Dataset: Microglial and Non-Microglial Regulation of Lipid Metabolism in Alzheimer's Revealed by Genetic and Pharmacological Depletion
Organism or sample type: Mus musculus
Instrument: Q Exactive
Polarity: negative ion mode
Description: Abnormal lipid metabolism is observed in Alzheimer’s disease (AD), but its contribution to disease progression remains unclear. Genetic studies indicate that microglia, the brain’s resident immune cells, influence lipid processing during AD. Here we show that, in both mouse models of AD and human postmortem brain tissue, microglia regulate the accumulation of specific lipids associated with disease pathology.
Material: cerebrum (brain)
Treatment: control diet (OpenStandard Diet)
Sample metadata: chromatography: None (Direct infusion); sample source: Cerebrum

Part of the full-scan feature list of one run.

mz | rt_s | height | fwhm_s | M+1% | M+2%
636.231 | 3 | 3.9e4 | 9 | - | -
750.498 | 3 | 3.5e4 | 8 | - | -
806.950 | 3 | 2.1e4 | 7 | - | -
634.958 | 3 | 2.0e4 | 12 | - | -
552.191 | 3 | 2.9e4 | 7 | - | -
629.372 | 3 | 2.5e4 | 7 | - | -
702.963 | 3 | 2.4e4 | 3 | - | -
787.397 | 3 | 2.4e4 | 6 | - | -
761.993 | 3 | 2.2e4 | 9 | - | -
796.445 | 4 | 2.9e4 | 6 | - | -
705.432 | 4 | 2.4e4 | 14 | - | -
845.563 | 4 | 2.0e4 | 14 | - | -
570.947 | 4 | 1.6e4 | 4 | - | -
780.515 | 4 | 4.6e4 | 9 | - | -
892.485 | 4 | 2.1e4 | 9 | - | -
638.228 | 4 | 2.1e4 | 14 | - | -
682.475 | 4 | 2.1e4 | 13 | - | -
615.193 | 4 | 2.0e4 | 6 | - | -
802.557 | 4 | 1.9e4 | 9 | - | -
840.562 | 5 | 3.0e4 | 13 | - | -
860.589 | 5 | 2.8e4 | 9 | - | -
820.560 | 5 | 2.6e4 | 12 | - | -
758.531 | 5 | 2.4e4 | 13 | - | -
977.784 | 5 | 2.4e4 | 7 | - | -
769.500 | 5 | 2.3e4 | 9 | - | -
725.257 | 5 | 2.2e4 | 7 | - | -
880.508 | 5 | 2.2e4 | 12 | - | -
892.531 | 5 | 2.1e4 | 4 | - | -
671.339 | 5 | 1.9e4 | 4 | - | -
971.765 | 5 | 1.9e4 | 15 | - | -
608.451 | 5 | 1.8e4 | 5 | - | -
778.573 | 5 | 1.8e4 | 12 | - | -
818.528 | 5 | 1.7e4 | 5 | - | -
620.417 | 5 | 1.7e4 | 4 | - | -
748.484 | 6 | 3.6e4 | 4 | 64 | -
761.491 | 6 | 2.8e4 | 7 | - | -
699.494 | 6 | 2.8e4 | 14 | - | -
786.562 | 6 | 2.5e4 | 8 | - | -
744.433 | 6 | 2.4e4 | 9 | - | -
650.401 | 6 | 2.1e4 | 15 | - | -
708.934 | 6 | 2.1e4 | 5 | - | -
737.993 | 6 | 2.0e4 | 12 | - | -
739.507 | 6 | 1.9e4 | 4 | - | -
724.483 | 6 | 1.8e4 | 12 | - | -
659.536 | 6 | 1.6e4 | 4 | - | -
841.499 | 6 | 1.5e4 | 10 | - | -
714.369 | 6 | 2.3e4 | 25 | - | -
647.429 | 6 | 2.1e4 | 7 | - | -
751.000 | 6 | 2.0e4 | 14 | - | -
921.847 | 6 | 1.9e4 | 23 | - | -
606.980 | 6 | 1.5e4 | 6 | - | -
600.973 | 7 | 1.7e4 | 5 | - | -
670.459 | 7 | 1.7e4 | 9 | - | -
944.802 | 7 | 1.5e4 | 6 | - | -
734.952 | 7 | 1.4e4 | 18 | - | -
741.941 | 8 | 1.4e4 | 3 | - | -
822.524 | 8 | 1.3e4 | 7 | - | -
797.529 | 8 | 2.3e4 | 13 | - | -
603.270 | 8 | 2.2e4 | 16 | - | -
958.917 | 8 | 2.0e4 | 9 | - | -
861.638 | 8 | 2.0e4 | 17 | - | -
818.951 | 8 | 1.6e4 | 6 | - | -
824.958 | 9 | 1.4e4 | 10 | - | -
766.567 | 10 | 1.2e4 | 4 | - | -
940.947 | 10 | 1.2e4 | 3 | - | -
887.607 | 10 | 1.9e4 | 18 | - | -
824.572 | 10 | 1.8e4 | 15 | - | -
666.242 | 10 | 1.5e4 | 8 | - | -
798.482 | 10 | 1.4e4 | 8 | - | -
772.985 | 10 | 1.3e4 | 4 | - | -
640.290 | 10 | 1.3e4 | 19 | - | -
551.954 | 11 | 1.3e4 | 9 | - | -
575.371 | 12 | 1.4e4 | 13 | - | -
861.546 | 12 | 1.3e4 | 19 | - | -
659.276 | 12 | 1.1e4 | 5 | - | -
850.521 | 12 | 2.5e4 | 17 | 52 | -
842.948 | 12 | 1.9e4 | 18 | - | -
723.514 | 12 | 1.6e4 | 17 | - | -
758.932 | 12 | 1.5e4 | 24 | - | -
815.561 | 12 | 1.2e4 | 2 | - | -
818.485 | 12 | 1.2e4 | 17 | - | -
626.966 | 13 | 1.9e4 | 15 | - | -
771.529 | 13 | 1.3e4 | 18 | - | -
634.946 | 13 | 1.2e4 | 5 | - | -
595.282 | 13 | 1.2e4 | 5 | - | -
791.938 | 14 | 1.3e4 | 16 | - | -
748.524 | 14 | 3.1e4 | 3 | - | -
940.946 | 14 | 1.5e4 | 10 | - | -
990.944 | 14 | 1.2e4 | 7 | - | -
725.257 | 15 | 1.5e4 | 14 | - | -
892.530 | 15 | 1.2e4 | 4 | - | -
741.940 | 15 | 1.2e4 | 13 | - | -
724.985 | 15 | 1.2e4 | 6 | - | -
586.862 | 15 | 1.3e4 | 4 | - | -
607.359 | 15 | 1.3e4 | 18 | - | -
766.311 | 15 | 1.2e4 | 5 | - | -
761.993 | 18 | 1.9e4 | 20 | - | -
652.949 | 18 | 1.3e4 | 6 | - | -
864.566 | 18 | 1.2e4 | 27 | - | -
552.271 | 18 | 1.2e4 | 24 | - | -
747.476 | 18 | 1.2e4 | 4 | - | -
863.654 | 19 | 1.4e4 | 17 | - | -
904.927 | 19 | 1.1e4 | 8 | - | -
580.279 | 20 | 1.4e4 | 6 | - | -
901.542 | 21 | 1.9e4 | 28 | - | -
866.501 | 21 | 1.3e4 | 16 | - | -
729.526 | 23 | 1.3e4 | 7 | - | -
858.924 | 24 | 1.6e4 | 15 | - | -
671.338 | 24 | 1.4e4 | 75 | - | -
851.525 | 24 | 1.3e4 | 10 | - | -
766.311 | 24 | 1.3e4 | 17 | - | -
798.482 | 25 | 1.3e4 | 9 | - | -
580.279 | 26 | 1.6e4 | 6 | - | -
727.507 | 30 | 1.2e4 | 14 | - | -
804.536 | 56 | 1.3e4 | 33 | - | -
727.507 | 61 | 1.2e4 | 29 | - | -
826.431 | 72 | 1.2e4 | 10 | - | -
708.936 | 77 | 1.2e4 | 21 | - | -
591.949 | 81 | 1.6e4 | 21 | - | -
741.940 | 91 | 1.2e4 | 53 | - | -
808.947 | 92 | 1.2e4 | 10 | - | -
718.463 | 96 | 1.5e4 | 14 | - | -
840.952 | 96 | 1.3e4 | 53 | - | -
940.946 | 96 | 1.4e4 | 11 | - | -
739.001 | 96 | 1.3e4 | 42 | - | -
702.468 | 98 | 1.2e4 | 51 | - | -
791.938 | 98 | 1.2e4 | 23 | - | -
748.985 | 98 | 1.1e4 | 39 | - | -
580.279 | 99 | 1.3e4 | 15 | - | -
670.941 | 101 | 1.4e4 | 25 | - | -
738.501 | 102 | 1.3e4 | 32 | - | -
844.640 | 103 | 2.6e4 | 11 | - | -
827.516 | 103 | 1.2e4 | 76 | - | -
809.515 | 103 | 1.2e4 | 14 | - | -
682.475 | 103 | 1.1e4 | 7 | - | -
797.545 | 104 | 2.3e4 | 18 | - | -
766.567 | 104 | 1.4e4 | 14 | - | -
788.521 | 104 | 1.3e4 | 7 | - | -
868.560 | 104 | 1.2e4 | 24 | - | -
725.433 | 105 | 1.6e4 | 4 | - | -
727.507 | 105 | 1.3e4 | 13 | - | -
743.439 | 105 | 1.2e4 | 48 | - | -
802.513 | 109 | 2.3e4 | 39 | - | -
761.993 | 109 | 1.8e4 | 11 | - | -
792.543 | 109 | 1.7e4 | 26 | - | -
863.654 | 109 | 1.3e4 | 26 | - | -
771.528 | 110 | 1.2e4 | 8 | - | -
790.550 | 111 | 2.0e4 | 8 | - | -
841.531 | 111 | 1.8e4 | 21 | 49 | -
766.567 | 111 | 1.2e4 | 23 | - | -
568.968 | 113 | 1.3e5 | 2 | - | -
618.965 | 113 | 1.2e5 | 2 | - | -
668.962 | 113 | 1.1e5 | 2 | - | -
684.956 | 113 | 8.3e4 | 4 | - | -
718.958 | 113 | 8.2e4 | 4 | - | -
768.955 | 113 | 7.9e4 | 2 | - | -
604.949 | 113 | 7.4e4 | 2 | - | -
654.946 | 113 | 7.4e4 | 2 | - | -
734.953 | 113 | 7.3e4 | 3 | - | -
554.952 | 113 | 7.2e4 | 2 | - | -
602.970 | 113 | 6.7e4 | 4 | - | -
590.950 | 113 | 6.6e4 | 2 | - | -
834.947 | 113 | 6.6e4 | 5 | - | -
868.948 | 113 | 6.5e4 | 2 | - | -
624.952 | 113 | 6.4e4 | 3 | - | -
934.940 | 113 | 6.4e4 | 2 | - | -
574.955 | 113 | 6.1e4 | 2 | - | -
640.946 | 113 | 5.9e4 | 2 | - | -
968.941 | 113 | 5.5e4 | 2 | - | -
588.954 | 113 | 5.3e4 | 2 | - | -
754.939 | 113 | 5.2e4 | 3 | - | -
704.943 | 113 | 5.0e4 | 2 | - | -
720.937 | 113 | 4.7e4 | 2 | - | -
984.937 | 113 | 4.3e4 | 4 | - | -
620.944 | 113 | 4.2e4 | 3 | - | -
702.963 | 113 | 4.1e4 | 2 | - | -
918.945 | 113 | 3.8e4 | 2 | - | -
670.941 | 113 | 3.7e4 | 2 | - | -
638.951 | 113 | 3.4e4 | 4 | - | -
770.934 | 113 | 3.3e4 | 3 | - | -
688.947 | 113 | 3.3e4 | 3 | - | -
740.940 | 113 | 3.2e4 | 2 | - | -
804.936 | 113 | 3.1e4 | 3 | - | -
836.942 | 113 | 2.9e4 | 2 | - | -
842.950 | 113 | 2.5e4 | 3 | - | -
670.957 | 113 | 2.5e4 | 2 | - | -
870.927 | 113 | 2.5e4 | 2 | - | -
676.967 | 113 | 2.3e4 | 3 | - | -
908.941 | 113 | 2.2e4 | 9 | - | -
806.932 | 113 | 2.2e4 | 4 | - | -
958.939 | 113 | 2.1e4 | 32 | - | -
840.933 | 113 | 2.1e4 | 3 | - | -
892.947 | 113 | 2.1e4 | 5 | - | -
792.953 | 113 | 2.1e4 | 6 | - | -
642.962 | 113 | 2.1e4 | 6 | - | -
692.959 | 113 | 2.0e4 | 13 | - | -
742.957 | 113 | 1.8e4 | 4 | - | -
776.959 | 113 | 1.8e4 | 7 | - | -
780.950 | 113 | 1.7e4 | 10 | - | -
640.966 | 113 | 1.7e4 | 5 | - | -
858.944 | 113 | 1.7e4 | 20 | - | -
942.944 | 113 | 1.6e4 | 9 | - | -
720.954 | 113 | 1.6e4 | 3 | - | -
974.930 | 113 | 1.6e4 | 24 | - | -
590.969 | 113 | 1.4e4 | 6 | - | -
924.933 | 113 | 1.4e4 | 9 | - | -
727.001 | 113 | 1.4e4 | 17 | - | -
902.951 | 113 | 1.4e4 | 7 | - | -
896.979 | 113 | 1.3e4 | 19 | - | -
751.420 | 113 | 2.6e4 | 52 | - | -
748.522 | 113 | 2.1e4 | 18 | - | -
823.578 | 113 | 2.0e4 | 8 | - | -
788.521 | 113 | 1.5e4 | 23 | - | -
659.535 | 113 | 1.3e4 | 15 | - | -
824.572 | 113 | 1.2e4 | 8 | - | -
640.290 | 114 | 1.2e4 | 32 | - | -
821.539 | 115 | 1.2e4 | 26 | 74 | -
737.993 | 117 | 1.1e4 | 26 | - | -
862.652 | 118 | 2.2e4 | 21 | - | -
835.623 | 118 | 1.9e4 | 48 | - | -
748.524 | 118 | 1.8e4 | 9 | - | -
771.529 | 118 | 1.2e4 | 8 | - | -
735.478 | 119 | 1.2e4 | 8 | - | -
719.199 | 119 | 2.0e4 | 104 | - | -
790.550 | 119 | 1.6e4 | 10 | - | -
580.279 | 119 | 1.4e4 | 23 | - | -
748.985 | 122 | 1.2e4 | 6 | - | -
721.464 | 122 | 1.2e4 | 20 | - | -
770.525 | 126 | 2.9e4 | 14 | - | -
868.560 | 126 | 1.3e4 | 20 | - | -
874.955 | 128 | 1.2e4 | 39 | - | -
845.563 | 129 | 1.3e4 | 15 | - | -
727.545 | 129 | 1.5e4 | 14 | - | -
778.573 | 129 | 1.4e4 | 16 | - | -
725.257 | 129 | 1.3e4 | 8 | - | -
818.526 | 129 | 1.1e4 | 10 | - | -
890.949 | 132 | 1.2e4 | 60 | - | -
682.475 | 134 | 1.2e4 | 28 | - | -
684.956 | 134 | 1.2e4 | 9 | - | -
634.959 | 134 | 1.2e4 | 21 | - | -
924.923 | 137 | 1.9e4 | 6 | - | -
620.959 | 137 | 1.2e4 | 23 | - | -
820.560 | 137 | 1.2e4 | 5 | - | -
736.985 | 138 | 1.4e4 | 35 | - | -
790.550 | 139 | 2.0e4 | 16 | - | -
771.427 | 139 | 1.9e4 | 15 | - | -
863.608 | 139 | 1.3e4 | 4 | - | -
724.483 | 139 | 1.2e4 | 5 | - | -
606.962 | 139 | 1.1e4 | 5 | - | -
724.264 | 140 | 1.2e4 | 5 | - | -
834.947 | 141 | 1.3e4 | 6 | - | -
896.979 | 141 | 1.1e4 | 27 | - | -
752.413 | 142 | 1.7e4 | 55 | - | -
672.953 | 142 | 1.2e4 | 6 | - | -
748.523 | 142 | 2.4e4 | 31 | 54 | -
752.846 | 143 | 1.4e4 | 22 | - | -
804.952 | 143 | 1.2e4 | 39 | - | -
974.827 | 143 | 1.2e4 | 64 | - | -
787.397 | 143 | 2.1e4 | 28 | - | -
749.492 | 143 | 1.8e4 | 16 | - | -
901.542 | 144 | 1.7e4 | 26 | - | -
740.425 | 144 | 2.2e4 | 25 | - | -
627.911 | 144 | 1.9e4 | 5 | - | -
776.557 | 144 | 1.9e4 | 21 | - | -
701.439 | 144 | 1.5e4 | 3 | - | -
737.993 | 144 | 1.5e4 | 15 | 136 | -
877.893 | 144 | 1.4e4 | 3 | - | -
822.944 | 145 | 1.3e4 | 2 | - | -
851.429 | 145 | 1.6e4 | 4 | - | -
707.938 | 145 | 1.4e4 | 5 | - | -
724.447 | 146 | 1.4e4 | 7 | - | -
845.643 | 146 | 1.3e4 | 4 | - | -
791.935 | 146 | 6.4e4 | 8 | - | -
890.636 | 146 | 3.6e4 | 12 | - | -
628.369 | 146 | 2.0e4 | 41 | - | -
751.545 | 146 | 1.8e4 | 32 | - | -
761.492 | 146 | 1.6e4 | 18 | - | -
724.430 | 147 | 3.3e4 | 5 | - | -
749.993 | 147 | 2.0e4 | 10 | 101 | -
737.492 | 147 | 1.8e4 | 16 | - | -
792.437 | 148 | 2.5e4 | 9 | - | -
820.510 | 148 | 1.5e4 | 4 | - | -
634.959 | 148 | 1.5e4 | 4 | - | -
927.933 | 148 | 1.7e4 | 15 | - | -
866.922 | 149 | 1.7e4 | 7 | - | -
818.951 | 149 | 1.4e4 | 5 | - | -
679.407 | 149 | 1.4e4 | 5 | - | -
938.930 | 149 | 1.3e4 | 9 | - | -
601.446 | 149 | 1.3e4 | 5 | - | -
550.947 | 150 | 1.7e4 | 4 | - | -
995.383 | 150 | 1.5e4 | 7 | - | -
702.962 | 150 | 1.5e4 | 11 | - | -
582.983 | 150 | 1.3e4 | 3 | - | -
559.455 | 150 | 5.7e4 | 17 | - | -
630.958 | 150 | 5.2e4 | 17 | - | -
572.959 | 150 | 3.2e4 | 19 | - | -
904.947 | 150 | 2.7e4 | 16 | - | -
704.959 | 150 | 2.3e4 | 3 | - | -
606.961 | 150 | 1.9e4 | 12 | - | -
908.425 | 150 | 1.8e4 | 8 | - | -
972.913 | 150 | 1.7e4 | 5 | - | -
808.547 | 150 | 1.6e4 | 6 | - | -
708.935 | 151 | 1.6e5 | 28 | - | -
877.894 | 151 | 2.1e4 | 4 | - | -
681.958 | 151 | 1.9e4 | 12 | - | -
577.453 | 151 | 1.1e5 | 19 | - | -
740.940 | 151 | 6.2e4 | 20 | - | -
692.445 | 151 | 4.6e4 | 30 | - | -
677.908 | 151 | 3.0e4 | 19 | - | -
552.973 | 151 | 2.2e4 | 42 | - | -
620.960 | 151 | 2.2e4 | 55 | - | -
652.949 | 151 | 2.1e4 | 29 | - | -
584.962 | 151 | 1.8e4 | 7 | - | -
600.973 | 151 | 1.7e4 | 7 | - | -
606.887 | 151 | 1.5e4 | 4 | - | -
770.934 | 152 | 3.1e4 | 35 | - | -
675.443 | 152 | 2.9e4 | 26 | - | -
629.410 | 152 | 1.9e4 | 4 | - | -
802.956 | 152 | 1.8e4 | 5 | - | -
770.524 | 152 | 1.7e4 | 6 | - | -
773.530 | 152 | 1.5e4 | 7 | - | -
804.935 | 152 | 3.9e4 | 21 | - | -
855.934 | 152 | 2.6e4 | 20 | - | -
952.929 | 152 | 2.3e4 | 20 | - | -
604.965 | 152 | 1.7e4 | 22 | - | -
754.938 | 153 | 1.1e5 | 28 | - | -
720.937 | 153 | 9.3e4 | 28 | - | -
554.951 | 153 | 7.7e4 | 25 | - | -
588.954 | 153 | 7.1e4 | 25 | - | -
620.943 | 153 | 5.8e4 | 26 | - | -
604.948 | 153 | 4.5e4 | 28 | - | -
955.926 | 153 | 3.2e4 | 13 | - | -
670.941 | 153 | 3.0e4 | 23 | - | -
860.635 | 153 | 2.4e4 | 14 | - | -
984.418 | 153 | 1.7e4 | 6 | - | -
819.946 | 153 | 1.5e4 | 6 | - | -
870.925 | 153 | 3.4e4 | 34 | - | -
987.917 | 153 | 2.3e4 | 35 | - | -
884.426 | 153 | 2.2e4 | 17 | - | -
765.565 | 153 | 2.2e4 | 13 | - | -
862.652 | 153 | 1.9e4 | 3 | - | -
639.297 | 153 | 1.8e4 | 14 | - | -
617.401 | 153 | 1.6e4 | 5 | - | -
650.970 | 153 | 1.4e4 | 3 | - | -
892.423 | 154 | 6.1e4 | 28 | - | -
880.941 | 154 | 4.4e4 | 27 | - | -
727.905 | 154 | 3.7e4 | 16 | - | -
653.961 | 154 | 2.8e4 | 49 | - | -
627.951 | 154 | 2.0e4 | 9 | - | -
621.353 | 154 | 1.9e4 | 4 | - | -
609.452 | 154 | 5.8e4 | 15 | - | -
786.394 | 154 | 4.7e4 | 61 | - | -
710.947 | 154 | 4.4e4 | 17 | - | -
786.928 | 154 | 2.7e4 | 34 | - | -
868.430 | 154 | 1.9e4 | 5 | - | -
658.948 | 155 | 1.4e5 | 26 | - | -
909.423 | 155 | 1.4e5 | 28 | - | -
974.915 | 155 | 1.1e5 | 28 | - | -
874.927 | 155 | 1.0e5 | 23 | - | -
780.948 | 155 | 8.7e4 | 19 | - | -
700.937 | 155 | 7.7e4 | 27 | - | -
894.887 | 155 | 5.2e4 | 26 | 42 | -
659.449 | 155 | 5.0e4 | 18 | - | -
792.436 | 155 | 4.3e4 | 20 | - | -
784.934 | 155 | 4.2e4 | 27 | - | -
655.950 | 155 | 3.1e4 | 34 | - | -
729.404 | 155 | 2.9e4 | 11 | - | -
730.951 | 155 | 2.8e4 | 34 | - | -
845.896 | 155 | 2.7e4 | 31 | - | -
866.922 | 155 | 2.6e4 | 7 | - | -
760.900 | 155 | 2.6e4 | 19 | - | -
788.390 | 155 | 2.6e4 | 27 | - | -
646.953 | 155 | 2.6e4 | 35 | - | -
827.436 | 155 | 2.5e4 | 8 | - | -
611.907 | 155 | 2.5e4 | 8 | - | -
762.400 | 155 | 2.1e4 | 8 | - | -
962.386 | 155 | 2.1e4 | 24 | - | -
934.421 | 155 | 1.9e4 | 5 | - | -
600.510 | 155 | 1.9e4 | 32 | - | -
554.968 | 155 | 1.7e4 | 11 | - | -
705.947 | 155 | 1.5e4 | 10 | - | -
792.934 | 155 | 4.6e5 | 35 | 8 | -
576.952 | 155 | 4.4e5 | 28 | - | -
691.943 | 155 | 1.7e5 | 28 | - | -
726.437 | 155 | 1.6e5 | 25 | 99 | -
741.940 | 155 | 1.5e5 | 27 | - | -
876.427 | 155 | 1.4e5 | 35 | 56 | -
890.929 | 155 | 1.2e5 | 19 | - | -
856.927 | 155 | 1.1e5 | 28 | 56 | -
990.922 | 155 | 1.0e5 | 28 | - | -
756.934 | 155 | 9.0e4 | 22 | 54 | -
627.450 | 155 | 8.9e4 | 24 | - | -
728.903 | 155 | 8.7e4 | 27 | - | -
800.930 | 155 | 8.4e4 | 21 | - | -
674.942 | 155 | 6.4e4 | 29 | - | -
656.941 | 155 | 6.3e4 | 23 | - | -
688.947 | 155 | 5.8e4 | 28 | - | -
578.912 | 155 | 5.2e4 | 18 | - | -
711.901 | 155 | 4.8e4 | 29 | - | -
642.447 | 155 | 4.6e4 | 17 | - | -
